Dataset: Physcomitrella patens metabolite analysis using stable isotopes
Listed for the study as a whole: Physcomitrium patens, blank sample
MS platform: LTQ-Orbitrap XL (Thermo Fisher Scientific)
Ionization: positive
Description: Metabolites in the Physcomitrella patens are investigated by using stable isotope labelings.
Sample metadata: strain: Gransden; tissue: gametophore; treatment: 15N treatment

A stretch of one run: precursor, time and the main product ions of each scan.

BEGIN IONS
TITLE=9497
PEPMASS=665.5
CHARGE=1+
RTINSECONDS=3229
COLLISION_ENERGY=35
269.3 8
285.4 7
287.2 9
359.4 5
361.3 13
363.4 7
489.4 5
527.5 5
537.4 5
553.4 7
555.4 15
567.5 6
573.5 44
581.5 7
591.5 12
609.4 6
629.5 5
647.5 100
END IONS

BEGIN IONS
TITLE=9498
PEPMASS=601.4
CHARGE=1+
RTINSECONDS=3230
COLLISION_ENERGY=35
209.2 9
221.2 24
222.2 12
233.3 10
255.2 9
287.1 11
288.3 10
293.3 18
300.2 10
393.3 9
507.5 11
508.3 54
509.4 71
521.3 10
565.5 24
568.5 11
582.5 49
583.5 100
END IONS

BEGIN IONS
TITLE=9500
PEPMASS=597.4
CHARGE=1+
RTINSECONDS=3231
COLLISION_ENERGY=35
209.2 8
221.3 20
233.1 9
281.3 6
299.2 8
364.3 5
365.3 5
373.3 5
377.3 5
391.3 10
431.3 5
441.3 8
493.5 7
507.3 100
508.4 25
563.4 12
581.3 49
582.4 23
END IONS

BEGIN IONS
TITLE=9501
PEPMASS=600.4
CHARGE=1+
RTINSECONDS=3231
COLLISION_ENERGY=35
209.1 8
221.1 27
233.1 8
237.2 6
281.3 6
299.2 7
365.2 10
383.4 6
391.3 10
392.3 7
441.4 10
442.3 6
507.3 52
508.4 100
520.5 7
564.4 16
581.4 39
582.4 82
END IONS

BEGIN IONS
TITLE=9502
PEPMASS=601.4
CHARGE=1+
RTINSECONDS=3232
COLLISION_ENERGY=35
209.2 8
221.1 22
222.1 22
293.3 25
299.3 9
300.3 8
353.3 8
366.3 10
391.4 10
392.4 8
507.0 10
508.3 77
509.4 91
521.2 9
564.3 12
565.4 27
582.4 67
583.4 100
END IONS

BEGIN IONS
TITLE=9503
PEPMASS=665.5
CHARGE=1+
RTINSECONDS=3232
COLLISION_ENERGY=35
269.3 7
285.2 6
287.2 9
359.3 7
361.4 16
363.4 12
489.5 5
501.4 5
527.4 6
553.4 5
555.4 20
567.4 5
573.4 56
581.5 7
591.6 15
609.3 6
629.4 7
647.6 100
END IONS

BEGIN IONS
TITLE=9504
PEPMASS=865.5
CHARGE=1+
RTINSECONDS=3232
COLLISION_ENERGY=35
339.4 9
365.4 11
506.2 8
520.9 7
561.3 100
590.9 7
676.6 8
706.5 7
720.7 7
759.6 8
777.4 9
798.8 10
805.7 29
809.8 7
816.5 15
828.6 10
829.7 9
847.3 22
END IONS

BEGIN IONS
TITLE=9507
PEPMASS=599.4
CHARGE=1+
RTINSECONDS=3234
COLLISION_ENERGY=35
209.2 6
221.1 25
222.2 9
233.2 6
299.3 6
365.2 6
377.3 9
391.3 6
392.3 6
441.4 7
442.3 7
507.3 57
508.3 100
520.4 6
563.5 6
564.4 9
581.4 42
582.4 69
END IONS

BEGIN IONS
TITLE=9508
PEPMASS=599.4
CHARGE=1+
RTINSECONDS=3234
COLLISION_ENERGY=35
209.2 6
221.2 16
222.2 12
223.1 7
293.3 9
300.3 6
353.3 8
365.3 6
366.4 6
392.2 6
491.5 11
507.7 13
508.4 44
509.4 100
521.5 7
565.5 21
582.8 27
583.5 87
END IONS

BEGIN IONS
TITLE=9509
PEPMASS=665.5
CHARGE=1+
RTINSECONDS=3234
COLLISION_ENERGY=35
269.3 8
285.2 8
287.3 7
339.3 5
359.4 6
361.4 13
363.3 7
461.4 5
487.2 5
527.4 5
553.4 7
555.6 18
573.5 53
581.5 7
591.5 19
609.4 7
629.5 7
647.5 100
END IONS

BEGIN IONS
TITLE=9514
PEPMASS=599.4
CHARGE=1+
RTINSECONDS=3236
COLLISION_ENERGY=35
221.2 13
222.1 10
223.2 6
293.4 9
366.4 5
378.3 6
379.3 7
392.3 6
393.2 5
403.4 5
442.4 5
443.4 6
507.5 8
508.5 47
509.4 83
565.5 17
582.4 18
583.4 100
END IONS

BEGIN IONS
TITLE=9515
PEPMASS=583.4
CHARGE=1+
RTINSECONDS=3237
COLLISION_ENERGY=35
203.2 6
209.3 5
221.2 19
287.3 6
291.3 5
301.3 7
331.5 5
357.3 6
375.4 13
377.2 5
379.3 6
403.4 9
425.4 10
477.4 5
491.4 80
547.5 13
565.4 100
566.3 6
END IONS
